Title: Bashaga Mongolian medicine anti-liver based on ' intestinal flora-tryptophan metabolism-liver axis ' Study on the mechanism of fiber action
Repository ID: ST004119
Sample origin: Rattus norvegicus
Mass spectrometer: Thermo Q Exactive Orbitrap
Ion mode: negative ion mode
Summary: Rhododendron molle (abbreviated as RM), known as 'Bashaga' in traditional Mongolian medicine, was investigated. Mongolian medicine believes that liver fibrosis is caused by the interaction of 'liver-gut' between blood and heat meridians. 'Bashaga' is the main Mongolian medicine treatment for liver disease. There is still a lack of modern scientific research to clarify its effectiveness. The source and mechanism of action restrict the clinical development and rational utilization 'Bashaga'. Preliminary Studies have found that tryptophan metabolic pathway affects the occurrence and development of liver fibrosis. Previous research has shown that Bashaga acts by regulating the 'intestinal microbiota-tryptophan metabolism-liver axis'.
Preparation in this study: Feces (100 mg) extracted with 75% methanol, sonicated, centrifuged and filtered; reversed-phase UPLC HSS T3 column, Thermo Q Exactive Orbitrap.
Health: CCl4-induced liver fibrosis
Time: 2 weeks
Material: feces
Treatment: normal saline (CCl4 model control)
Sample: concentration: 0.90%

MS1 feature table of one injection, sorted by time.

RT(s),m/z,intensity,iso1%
506,507.317,9.9e4,-
506,493.117,9.1e4,-
506,483.088,7.8e4,-
506,472.834,6.6e4,-
506,182.896,6.1e4,-
506,142.875,5.8e4,-
506,305.176,5.6e4,-
506,541.083,5.5e4,-
506,714.470,5.4e4,-
506,204.863,4.6e4,-
506,245.904,4.6e4,-
506,445.295,3.9e4,-
506,224.803,3.7e4,-
506,205.923,3.5e4,-
506,264.944,3.3e4,-
509,349.275,4.7e5,-
509,215.868,2.7e5,-
509,450.268,2.6e5,-
509,240.902,2.4e5,-
509,502.135,1.6e5,-
509,234.855,1.1e5,-
509,477.139,8.0e4,-
509,246.864,6.0e4,-
509,119.906,4.7e4,-
509,417.916,4.4e4,-
509,343.894,3.5e4,-
509,214.892,3.5e4,-
509,471.314,3.2e4,-
509,189.870,2.9e4,-
509,358.841,2.8e4,-
509,231.882,2.8e4,-
511,480.310,2.4e5,-
511,471.348,2.2e5,-
511,450.299,1.9e5,-
511,221.842,1.3e5,-
511,297.827,6.0e4,-
511,491.322,5.5e4,-
511,461.364,5.0e4,-
511,389.922,4.9e4,-
511,316.779,4.0e4,-
511,627.481,3.8e4,-
511,487.343,3.6e4,-
511,197.902,3.4e4,-
511,144.872,3.2e4,-
511,123.893,3.0e4,-
513,265.181,2.5e5,-
513,533.258,2.2e5,26
513,433.296,1.3e5,-
513,554.318,1.3e5,-
513,209.918,7.0e4,-
513,269.907,5.3e4,-
513,407.280,4.0e4,-
513,467.241,3.1e4,-
513,224.921,3.0e4,-
515,339.254,5.0e5,-
515,257.212,3.8e5,-
515,207.836,3.2e5,-
515,205.839,3.1e5,-
515,125.872,2.8e5,-
515,328.098,2.3e5,-
515,431.317,2.2e5,30
515,299.096,2.1e5,-
515,432.279,1.7e5,-
515,318.070,1.7e5,-
515,235.926,1.2e5,-
515,338.859,1.1e5,-
515,279.233,1.1e5,-
515,259.878,1.1e5,-
515,389.270,7.5e4,-
515,159.859,6.9e4,-
515,334.863,4.5e4,-
515,125.898,4.3e4,-
515,191.931,3.9e4,-
515,383.957,3.5e4,-
515,728.486,2.8e4,-
517,563.343,4.8e5,-
517,127.869,2.2e5,-
517,225.897,1.2e5,-
517,163.846,9.2e4,-
517,323.259,7.6e4,-
517,343.249,6.3e4,-
517,493.264,6.1e4,-
517,227.894,5.5e4,-
517,290.854,4.7e4,-
517,191.107,4.0e4,-
517,494.789,3.7e4,-
517,129.866,3.7e4,-
517,189.931,3.0e4,-
519,342.265,5.0e5,22
519,477.359,1.6e5,-
519,395.153,1.3e5,-
519,527.303,1.0e5,-
519,535.309,7.0e4,-
519,624.456,4.7e4,-
519,443.317,4.2e4,-
519,189.850,3.7e4,-
521,271.228,1.6e5,-
521,113.925,1.3e5,-
521,353.216,1.0e5,-
521,347.259,8.3e4,-
521,469.257,8.1e4,-
521,463.379,6.8e4,-
521,116.923,5.1e4,-
521,328.904,3.3e4,-
521,499.310,3.0e4,-
524,536.132,4.4e5,30
524,375.290,3.1e5,-
524,475.216,3.0e5,-
524,421.296,2.9e5,-
524,504.218,1.8e5,-
524,497.289,1.6e5,27
524,540.126,1.1e5,-
524,311.259,1.1e5,-
524,331.232,9.0e4,-
524,546.161,5.9e4,-
524,143.938,4.7e4,-
524,539.304,3.4e4,-
524,196.811,3.2e4,-
524,363.910,2.9e4,-
524,185.925,2.7e4,-
526,647.362,1.9e5,43
526,459.311,1.1e5,-
526,601.411,1.0e5,-
526,459.348,1.0e5,-
526,495.300,3.9e4,-
526,463.343,3.8e4,-
526,166.022,2.8e4,-
528,337.200,3.9e5,-
528,380.281,1.4e5,-
528,182.919,1.2e5,-
528,293.212,8.9e4,-
528,215.001,3.2e4,-
528,340.855,3.1e4,-
530,433.332,4.7e5,31
530,100.932,4.5e5,-
530,250.145,2.8e5,-
530,479.338,2.4e5,33
530,548.297,1.6e5,-
530,461.172,1.2e5,-
530,561.281,4.7e4,-
530,146.024,4.0e4,-
532,451.143,3.9e5,28
532,580.334,3.5e5,-
532,461.327,1.6e5,-
532,535.085,1.2e5,-
532,199.850,1.1e5,-
532,503.136,1.1e5,-
532,170.870,9.0e4,-
532,432.158,4.5e4,-
532,609.473,4.0e4,-
534,389.155,4.9e5,-
534,491.338,4.7e5,-
534,132.867,4.7e5,-
534,442.166,4.0e5,-
534,440.187,3.9e5,31
534,499.110,3.9e5,33
534,445.332,3.8e5,-
534,721.431,3.1e5,-
534,444.181,3.1e5,32
534,753.368,3.0e5,-
534,416.174,3.0e5,14
534,177.844,2.7e5,-
534,467.158,2.6e5,-
534,137.891,2.4e5,-
534,118.926,2.4e5,-
534,428.117,2.3e5,18
534,451.328,2.3e5,-
534,464.179,2.3e5,-
534,153.868,2.2e5,-
534,179.841,2.2e5,-
534,458.105,2.0e5,-
534,535.159,2.0e5,-
534,457.143,1.7e5,-
534,682.443,1.6e5,-
534,403.179,1.6e5,-
534,422.129,1.6e5,-
534,383.221,1.5e5,-
534,380.187,1.2e5,-
534,172.867,1.1e5,-
534,118.898,1.1e5,-
534,466.175,6.3e4,-
534,120.896,5.7e4,-
534,523.310,5.6e4,-
534,181.838,4.6e4,-
534,249.997,4.3e4,-
534,162.913,3.0e4,-
536,481.170,4.6e5,-
536,428.187,3.2e5,23
536,543.278,2.8e5,-
536,411.185,2.4e5,33
536,449.185,2.0e5,-
536,483.166,1.1e5,-
536,365.270,1.1e5,-
536,126.880,9.1e4,-
536,301.033,7.1e4,-
536,328.052,7.0e4,-
536,571.289,6.7e4,-
539,608.188,4.7e5,-
539,595.236,3.4e5,34
539,545.114,3.3e5,30
539,216.880,3.1e5,-
539,631.213,2.4e5,-
539,150.888,2.3e5,-
539,578.247,2.2e5,40
539,582.233,1.7e5,-
539,218.876,1.7e5,-
539,226.909,1.6e5,-
539,572.212,1.3e5,-
539,562.104,1.2e5,-
539,433.296,1.0e5,-
539,152.886,8.9e4,-
539,549.111,6.7e4,-
539,515.176,6.3e4,-
539,128.877,5.1e4,-
539,492.109,5.1e4,-
541,336.254,2.4e5,-
541,447.312,1.7e5,-
541,567.096,1.2e5,-
541,356.047,8.9e4,-
541,493.264,5.0e4,-
541,236.817,4.4e4,-
541,177.091,2.8e4,-
543,551.344,3.2e5,-
543,591.318,4.8e4,-
543,185.865,3.1e4,-
545,583.458,4.9e5,33
545,241.899,4.5e5,-
545,488.155,1.5e5,-
545,389.270,1.4e5,-
545,409.296,1.4e5,-
545,490.152,1.4e5,-
545,235.926,1.2e5,-
545,186.897,8.0e4,-
545,148.918,8.0e4,-
545,524.132,7.2e4,-
545,228.904,5.5e4,-
545,417.916,5.2e4,-
545,477.359,4.3e4,-
545,246.895,4.2e4,-
545,145.941,4.1e4,-
545,249.892,4.0e4,-
545,391.919,3.7e4,-
545,489.359,3.7e4,-
545,279.197,3.5e4,-
545,352.853,3.3e4,-
545,147.938,3.0e4,-
545,627.484,2.9e4,-
545,293.249,2.9e4,-
545,138.906,2.7e4,-
547,257.212,2.3e5,-
547,585.352,2.1e5,-
547,219.845,1.4e5,-
547,636.349,1.4e5,-
547,640.292,1.2e5,-
547,506.325,1.2e5,-
547,392.158,1.0e5,-
547,252.916,6.0e4,-
547,176.836,5.8e4,-
547,178.833,5.2e4,-
547,259.878,4.9e4,-
547,299.149,4.6e4,-
547,159.859,4.6e4,-
547,197.906,4.1e4,-
547,207.931,3.9e4,-
547,349.867,3.1e4,-
547,362.784,3.0e4,-
547,533.385,2.9e4,-
550,521.333,3.2e5,-
550,125.872,2.2e5,-
550,215.868,2.2e5,-
550,473.327,2.0e5,-
550,401.270,2.0e5,-
550,217.865,1.5e5,-
550,124.890,1.4e5,-
550,163.896,1.2e5,-
550,225.897,1.2e5,-
550,242.887,1.2e5,-
550,227.894,5.4e4,-
550,489.322,5.2e4,-
550,353.849,4.8e4,-
550,259.816,4.6e4,-
550,213.916,4.4e4,-
550,426.138,4.4e4,-
550,249.849,4.3e4,-
550,241.793,4.3e4,-
550,142.875,4.2e4,-
550,229.874,4.2e4,-
550,165.894,4.0e4,-
550,239.903,3.9e4,-
550,355.849,3.7e4,-
550,251.846,3.2e4,-
550,206.824,2.9e4,-
550,219.862,2.8e4,-
552,507.369,9.8e4,37
552,441.232,6.6e4,-
552,226.824,6.4e4,-
552,535.401,5.6e4,-
552,457.333,4.9e4,-
552,316.778,4.9e4,-
552,297.733,4.5e4,-
552,284.841,4.5e4,-
552,165.928,3.3e4,-
552,222.841,3.2e4,-
552,467.279,3.0e4,-
552,171.946,2.9e4,-
554,116.920,5.0e5,-
554,375.290,4.6e5,-
554,469.332,4.2e5,-
554,445.332,3.3e5,32
554,462.079,2.2e5,-
554,482.146,2.1e5,-
554,429.333,1.9e5,-
554,446.323,1.5e5,-
554,234.819,1.5e5,-
554,447.169,1.2e5,-
554,473.364,9.5e4,42
554,535.274,5.4e4,-
554,389.922,5.0e4,-
554,295.736,4.5e4,-
554,513.321,3.7e4,-
554,112.998,3.4e4,-
554,535.309,3.2e4,-
554,395.153,2.7e4,-
556,325.275,2.6e5,19
556,275.906,8.1e4,-
556,481.258,6.9e4,-
556,495.310,3.2e4,-
558,494.334,2.6e5,-
558,467.315,2.0e5,18
558,437.327,7.8e4,-
558,425.270,7.7e4,-
558,564.239,5.5e4,-
558,145.930,5.4e4,-
558,187.928,3.8e4,-
558,326.830,3.3e4,-
560,592.262,2.7e5,33
560,339.215,2.7e5,-
560,602.291,2.5e5,-
560,336.859,2.3e5,-
560,150.888,2.0e5,-
560,258.916,1.5e5,-
560,326.903,1.4e5,-
560,321.243,1.1e5,-
560,148.969,1.1e5,-
560,338.859,1.0e5,-
560,194.924,9.2e4,-
560,152.886,8.2e4,-
560,188.932,7.6e4,-
560,580.238,7.4e4,-
560,163.913,6.6e4,-
560,147.962,5.7e4,-
560,340.854,5.2e4,-
560,511.273,5.2e4,-
560,308.864,4.9e4,-
560,121.943,4.5e4,-
560,178.839,4.5e4,-
560,507.234,4.4e4,-
560,157.970,4.2e4,-
560,189.931,4.1e4,-
560,643.420,4.0e4,-
560,619.281,3.5e4,-
560,265.057,3.5e4,-
560,207.102,3.5e4,-
560,523.348,3.3e4,-
560,185.925,3.2e4,-
562,609.253,3.1e5,34
562,622.204,3.0e5,31
562,350.270,2.2e5,-
562,118.898,2.2e5,-
562,466.331,1.7e5,-
562,586.227,1.7e5,-
562,589.304,1.3e5,-
562,356.281,1.3e5,30
562,390.161,1.1e5,-
562,605.442,1.0e5,58
562,538.323,9.9e4,-
562,120.895,9.2e4,-
562,463.343,7.5e4,-
562,220.873,6.5e4,-
562,636.271,6.0e4,-
562,420.841,4.8e4,-
562,429.301,4.6e4,-
562,541.319,4.1e4,-
562,687.268,3.9e4,-
562,527.304,3.7e4,-
562,154.036,3.6e4,-
562,539.171,2.7e4,-
564,521.333,4.2e5,32
564,475.343,3.7e5,30
564,511.307,4.9e4,-
564,637.467,4.9e4,-
564,351.127,4.8e4,-
564,299.919,4.4e4,-
564,677.240,2.9e4,-
564,335.862,2.8e4,-
567,595.384,5.0e5,32
567,594.378,3.7e5,-
567,440.119,3.0e5,-
567,459.312,2.0e5,39
567,476.095,1.3e5,-
